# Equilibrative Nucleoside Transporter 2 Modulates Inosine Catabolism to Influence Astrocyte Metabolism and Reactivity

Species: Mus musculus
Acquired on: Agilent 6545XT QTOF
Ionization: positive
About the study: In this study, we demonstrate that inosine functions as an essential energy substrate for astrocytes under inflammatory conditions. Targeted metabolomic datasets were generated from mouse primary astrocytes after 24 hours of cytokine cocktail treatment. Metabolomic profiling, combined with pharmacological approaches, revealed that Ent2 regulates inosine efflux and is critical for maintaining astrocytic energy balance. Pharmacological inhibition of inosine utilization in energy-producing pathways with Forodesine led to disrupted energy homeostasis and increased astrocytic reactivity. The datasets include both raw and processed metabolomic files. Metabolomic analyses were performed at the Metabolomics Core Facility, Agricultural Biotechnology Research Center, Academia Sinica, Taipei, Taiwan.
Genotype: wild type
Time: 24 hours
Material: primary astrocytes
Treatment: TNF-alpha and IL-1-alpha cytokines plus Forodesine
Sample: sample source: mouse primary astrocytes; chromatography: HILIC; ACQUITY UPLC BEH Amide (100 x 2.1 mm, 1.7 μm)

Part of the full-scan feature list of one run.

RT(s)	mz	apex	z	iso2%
354	112.051	4.1e2	-	-
354	130.050	3.6e2	-	-
354	360.032	6.3e2	-	-
354	111.080	5.9e2	-	-
354	158.950	3.5e2	-	-
354	1014.995	1.1e3	-	-
354	1036.973	3.8e2	-	-
355	551.964	5.8e2	-	-
355	123.116	3.1e2	-	-
355	154.085	3.0e2	-	-
355	547.957	4.1e2	-	-
356	82.998	5.0e2	-	-
356	1052.948	4.9e2	-	-
356	153.091	3.5e2	-	-
356	510.006	7.1e2	-	-
357	567.938	1.2e3	-	-
357	546.959	5.5e2	-	-
357	115.076	5.4e2	-	-
357	121.101	5.0e2	-	-
357	124.085	3.4e2	-	-
357	91.054	4.5e2	-	-
357	111.044	3.0e2	-	-
357	665.911	2.9e2	-	-
358	583.912	7.4e2	-	-
358	79.054	4.5e2	-	-
358	139.075	4.2e2	-	-
358	122.096	2.7e2	-	-
360	141.091	3.1e2	-	-
360	109.051	5.1e2	-	-
361	487.292	4.3e2	-	-
361	438.116	7.9e2	-	-
362	132.076	4.3e2	-	-
362	129.102	3.4e2	-	-
362	107.086	3.0e2	-	-
362	466.012	4.2e2	-	-
362	481.986	3.9e2	-	-
362	108.080	3.5e2	-	-
362	183.101	2.6e2	-	-
363	152.057	6.3e2	-	-
363	127.074	3.9e2	-	-
363	109.076	3.7e2	-	-
363	734.863	1.4e3	2	-
363	734.611	1.1e3	2	-
363	979.146	8.4e2	3	-
363	152.070	3.7e2	-	-
364	110.071	9.0e2	-	-
364	437.301	2.8e2	-	-
365	98.976	1.3e3	-	-
365	196.877	5.8e2	-	-
365	111.044	3.5e2	-	-
365	140.126	3.3e2	-	-
365	210.196	2.9e2	-	-
365	128.126	2.6e2	-	-
366	180.904	4.8e2	-	-
366	142.947	3.1e2	-	-
366	160.901	4.4e2	-	-
366	123.055	4.2e2	-	-
366	137.097	4.1e2	-	-
366	218.859	4.1e2	-	-
366	174.896	3.4e2	-	-
367	70.065	1.5e3	-	-
367	114.103	6.4e2	-	-
367	112.088	4.9e2	-	-
367	98.060	4.8e2	-	-
367	131.129	4.5e2	-	-
367	88.076	3.3e2	-	-
367	139.050	3.4e2	-	-
368	133.098	5.0e2	-	-
368	115.087	4.3e2	-	-
368	556.135	6.6e2	-	-
368	156.149	6.0e2	-	-
368	114.066	5.4e2	-	-
369	673.094	7.1e2	-	-
369	810.134	3.5e2	-	-
370	98.984	9.8e2	-	-
370	522.929	9.0e2	-	-
370	506.955	7.9e2	-	-
370	1097.122	5.5e2	-	-
370	935.970	4.7e2	2	-
370	182.081	4.5e2	-	-
370	130.050	6.6e2	-	-
370	484.115	5.5e2	-	-
371	744.080	1.3e3	-	-
371	101.060	5.4e2	-	-
371	128.070	4.6e2	-	-
371	669.076	4.5e2	-	-
371	550.124	3.1e2	-	-
371	84.045	8.2e2	-	-
372	307.082	8.4e2	-	-
372	689.067	3.3e2	-	-
372	258.110	1.0e3	-	-
372	657.120	4.7e2	-	-
372	100.076	2.8e2	-	-
372	119.087	2.7e2	-	-
373	375.098	6.7e2	-	-
373	117.074	2.4e2	-	-
373	144.113	4.5e2	-	-
373	544.911	3.3e2	-	-
373	128.126	3.2e2	-	-
373	133.098	2.9e2	-	-
374	359.124	2.9e2	-	-
374	152.070	2.9e2	-	-
375	109.064	4.9e2	-	-
375	123.055	3.8e2	-	-
376	93.070	6.9e2	-	-
376	210.196	3.1e2	-	-
376	79.054	3.8e2	-	-
376	429.239	3.2e2	-	-
376	119.035	2.6e2	-	-
377	103.955	1.0e3	-	-
377	130.142	4.7e2	-	-
377	263.134	4.1e2	-	-
378	180.904	4.5e2	-	-
378	941.785	5.0e2	-	-
379	96.080	9.9e2	-	-
380	196.877	5.6e2	-	-
380	90.935	3.8e2	-	-
380	437.096	2.5e2	-	-
381	98.975	1.3e3	-	-
381	521.945	9.8e2	-	-
381	505.971	8.5e2	-	-
382	543.927	5.3e2	-	-
382	629.242	5.5e2	-	-
383	95.024	7.7e2	-	-
384	113.060	5.0e2	-	-
384	132.076	4.3e2	-	-
385	301.152	1.0e3	-	-
385	105.954	5.2e2	-	-
385	108.080	3.4e2	-	-
385	109.101	4.8e2	-	-
386	147.169	4.0e2	-	-
386	437.301	3.1e2	-	-
386	128.125	4.9e2	-	-
386	129.102	3.5e2	-	-
386	153.091	3.4e2	-	-
386	90.110	3.0e2	-	-
386	250.986	2.7e2	-	-
387	113.115	3.6e2	-	-
387	125.071	3.2e2	-	-
387	100.075	2.8e2	-	-
388	79.054	3.4e2	-	-
388	147.113	1.1e3	-	-
388	85.065	3.3e2	-	-
389	463.316	3.0e2	-	-
389	561.951	9.3e2	-	-
389	112.076	4.0e2	-	-
389	567.958	3.6e2	-	-
389	262.051	3.0e2	-	-
390	413.212	1.2e3	-	-
390	545.976	1.1e3	-	-
390	583.932	6.2e2	-	-
390	251.982	2.5e2	-	-
390	258.109	2.3e2	-	-
390	182.079	5.1e2	-	-
390	123.055	2.9e2	-	-
391	153.091	3.5e2	-	-
391	124.999	3.1e2	-	-
392	113.046	6.2e2	-	-
392	140.056	5.0e2	-	-
392	144.138	4.5e2	-	-
392	165.054	3.5e2	-	-
392	127.074	3.8e2	-	-
394	128.070	4.4e2	-	-
394	218.859	2.9e2	-	-
396	79.054	4.1e2	-	-
396	90.935	3.4e2	-	-
396	210.196	2.8e2	-	-
397	320.217	5.6e2	-	-
397	251.981	3.1e2	-	-
397	171.149	1.4e3	-	-
397	153.612	3.1e2	-	-
397	157.169	3.1e2	-	-
398	240.170	4.1e2	-	-
398	173.073	2.4e2	-	-
398	109.064	3.6e2	-	-
399	246.181	6.0e2	-	-
400	100.075	8.9e2	-	-
400	115.076	5.3e2	-	-
400	234.128	2.9e2	-	-
400	82.998	3.5e2	-	-
400	165.054	2.7e2	-	-
400	139.075	2.6e2	-	-
401	91.054	4.5e2	-	-
401	125.071	3.6e2	-	-
403	111.080	5.1e2	-	-
403	105.954	3.9e2	-	-
403	122.096	3.8e2	-	-
404	139.050	4.8e2	-	-
404	147.113	8.5e2	-	-
404	75.091	2.6e2	-	-
406	129.102	4.8e2	-	-
406	219.152	4.2e2	-	-
406	137.096	3.7e2	-	-
406	108.080	3.0e2	-	-
406	176.875	4.5e2	-	-
407	159.168	1.2e3	-	-
407	210.196	3.9e2	-	-
407	110.096	1.1e3	-	-
407	138.066	6.7e2	-	-
407	153.138	5.2e2	-	-
408	202.179	6.0e2	-	-
408	165.054	2.7e2	-	-
409	111.080	4.3e2	-	-
409	127.074	3.6e2	-	-
409	437.096	2.6e2	-	-
409	140.126	3.8e2	-	-
410	152.070	3.2e2	-	-
410	109.076	4.2e2	-	-
410	172.181	4.0e2	-	-
410	109.064	3.7e2	-	-
410	250.986	2.9e2	-	-
411	130.159	4.9e2	-	-
412	55.054	6.7e2	-	-
413	183.109	3.0e2	-	-
414	310.186	4.2e2	-	-
416	325.160	5.2e2	-	-
417	528.249	4.2e2	-	-
417	84.045	2.8e2	-	-
418	99.099	5.7e2	-	-
418	129.101	3.3e2	-	-
418	262.128	3.7e2	-	-
419	117.102	1.2e3	-	-
419	108.080	3.4e2	-	-
419	128.070	3.2e2	-	-
419	100.075	1.5e3	-	-
419	187.143	7.4e2	-	-
420	725.003	4.0e2	-	-
421	186.197	2.9e2	-	-
421	210.196	3.7e2	-	-
422	82.065	1.1e3	-	-
422	203.222	1.2e3	-	-
423	90.110	4.6e2	-	-
423	437.097	3.5e2	-	-
424	399.346	4.5e2	-	-
424	122.096	2.9e2	-	-
425	199.132	3.4e2	-	-
425	160.901	1.2e3	-	-
425	130.142	7.4e2	-	-
425	108.080	2.9e2	-	-
426	147.169	5.5e2	-	-
426	142.142	5.4e2	-	-
426	790.065	4.5e2	-	-
426	124.076	3.0e2	-	-
426	221.124	2.4e2	-	-
427	109.064	5.7e2	-	-
427	790.156	3.5e2	-	-
427	105.954	2.8e2	-	-
427	790.247	4.4e2	-	-
427	210.196	3.5e2	-	-
428	128.126	4.9e2	-	-
428	179.128	3.8e2	-	-
428	251.981	3.4e2	-	-
430	230.131	5.9e2	-	-
430	789.973	4.2e2	-	-
430	726.507	7.6e2	-	-
430	122.096	2.8e2	-	-
431	244.147	9.7e2	-	-
431	172.181	4.1e2	-	-
431	130.122	3.6e2	-	-
431	726.364	7.9e2	-	-
431	847.255	6.1e2	-	-
431	726.219	5.7e2	-	-
431	847.591	4.4e2	-	-
431	153.091	4.0e2	-	-
431	847.087	3.7e2	3	-
431	1016.504	3.4e2	-	-
431	128.070	2.6e2	-	-
432	726.651	6.5e2	-	-
432	263.170	8.0e2	-	-
432	158.117	5.0e2	-	-
432	437.097	3.3e2	-	-
433	142.032	1.1e3	-	-
433	291.184	8.0e2	-	-
433	113.115	4.3e2	-	-
433	137.096	3.7e2	-	-
433	79.054	3.5e2	-	-
434	239.113	5.3e2	-	-
434	781.065	3.8e2	-	-
434	174.078	2.8e2	-	-
434	251.982	2.7e2	-	-
435	227.186	5.3e2	-	-
436	125.071	2.6e2	-	-
436	198.196	1.0e3	-	-
437	122.081	1.2e3	-	-
437	132.076	3.8e2	-	-
437	103.086	5.8e2	-	-
437	139.075	3.3e2	-	-
438	109.065	3.5e2	-	-
438	210.196	2.9e2	-	-
439	152.070	3.4e2	-	-
440	84.045	3.6e2	-	-
440	201.102	8.1e2	-	-
440	140.126	3.6e2	-	-
441	359.123	3.4e2	-	-
441	100.076	2.9e2	-	-
441	122.096	2.8e2	-	-
441	250.986	4.6e2	-	-
442	108.080	3.8e2	-	-
444	210.196	3.2e2	-	-
444	123.055	2.8e2	-	-
445	127.075	4.1e2	-	-
445	232.165	3.9e2	-	-
446	153.090	2.8e2	-	-
446	706.368	9.1e2	-	-
446	705.940	8.6e2	-	-
446	823.595	7.2e2	3	-
446	988.110	6.9e2	-	-
446	823.426	6.5e2	3	-
446	437.097	3.8e2	-	-
447	706.226	1.2e3	-	-
447	706.082	1.1e3	-	-
447	617.948	7.7e2	-	-
447	617.823	7.4e2	-	-
447	706.512	7.1e2	-	-
447	618.200	7.0e2	-	-
447	988.511	6.4e2	-	-
447	988.311	5.6e2	-	-
447	987.909	5.2e2	-	-
447	705.795	3.0e2	-	-
447	84.045	2.7e2	-	-
449	91.054	4.0e2	-	-
449	139.075	3.4e2	-	-
449	100.075	3.3e2	-	-
449	152.070	2.6e2	-	-
450	176.875	3.3e2	-	-
451	299.207	4.7e2	-	-
451	111.080	4.2e2	-	-
451	218.185	4.4e2	-	-
451	109.064	3.9e2	-	-
451	122.096	3.4e2	-	-
451	125.071	3.0e2	-	-
452	137.096	3.3e2	-	-
454	364.202	3.3e2	-	-
455	721.073	1.4e3	-	-
455	624.066	1.3e3	2	-
455	1005.693	1.1e3	-	-
455	831.416	1.1e3	-	-
455	721.643	6.2e2	-	-
455	716.071	5.7e2	-	-
455	834.077	5.4e2	-	-
455	1246.867	5.0e2	2	-
455	730.936	4.7e2	-	-
455	718.785	4.3e2	-	-
455	840.748	4.0e2	-	-
455	857.573	3.5e2	-	-
456	624.191	1.5e3	-	-
456	834.244	1.4e3	3	-
456	715.356	1.3e3	1	-
456	834.747	1.3e3	2	-
456	721.360	1.3e3	-	-
456	715.642	1.2e3	1	-
456	858.246	1.2e3	3	-
456	841.084	1.1e3	3	-
456	715.213	1.1e3	1	-
456	1030.093	1.1e3	-	-
456	840.917	1.0e3	3	-
456	858.078	1.0e3	3	-
456	1029.893	1.0e3	1	-
456	624.317	9.5e2	-	-
456	713.647	9.3e2	-	-
456	712.788	8.4e2	1	-
456	1005.292	8.3e2	1	-
456	845.416	7.8e2	2	-
456	1000.692	7.6e2	-	-
456	1029.692	7.5e2	1	-
456	1241.123	6.8e2	-	-
456	1014.498	6.8e2	-	-
456	1014.298	6.7e2	-	-
456	862.748	6.5e2	-	-
456	724.931	6.5e2	-	-
456	736.356	6.3e2	-	-
456	715.068	6.3e2	-	-
456	1247.120	6.0e2	2	-
456	1030.493	6.0e2	-	-
456	715.929	6.0e2	-	-
456	725.075	5.4e2	-	-
456	739.643	5.4e2	-	-
456	1009.496	5.3e2	-	-
456	1013.696	5.3e2	1	-
456	1035.293	5.3e2	-	-
456	838.414	4.9e2	-	-
456	1009.299	4.8e2	-	-
456	1013.896	4.8e2	-	-
456	1013.097	4.8e2	-	-
456	1029.491	4.6e2	-	-
456	733.497	4.4e2	-	-
456	735.641	3.9e2	-	-
456	1045.689	3.8e2	-	-
456	1026.291	3.7e2	-	-
456	359.123	3.5e2	-	-
456	852.424	3.3e2	-	-
456	871.741	3.3e2	-	-
456	871.577	3.2e2	-	-
456	1026.088	3.0e2	-	-
456	857.265	3.0e2	-	-
456	1005.092	3.0e2	-	-
456	733.353	2.8e2	-	-
456	182.081	2.8e2	-	-
456	720.929	1.3e3	-	-
456	832.419	1.2e3	-	-
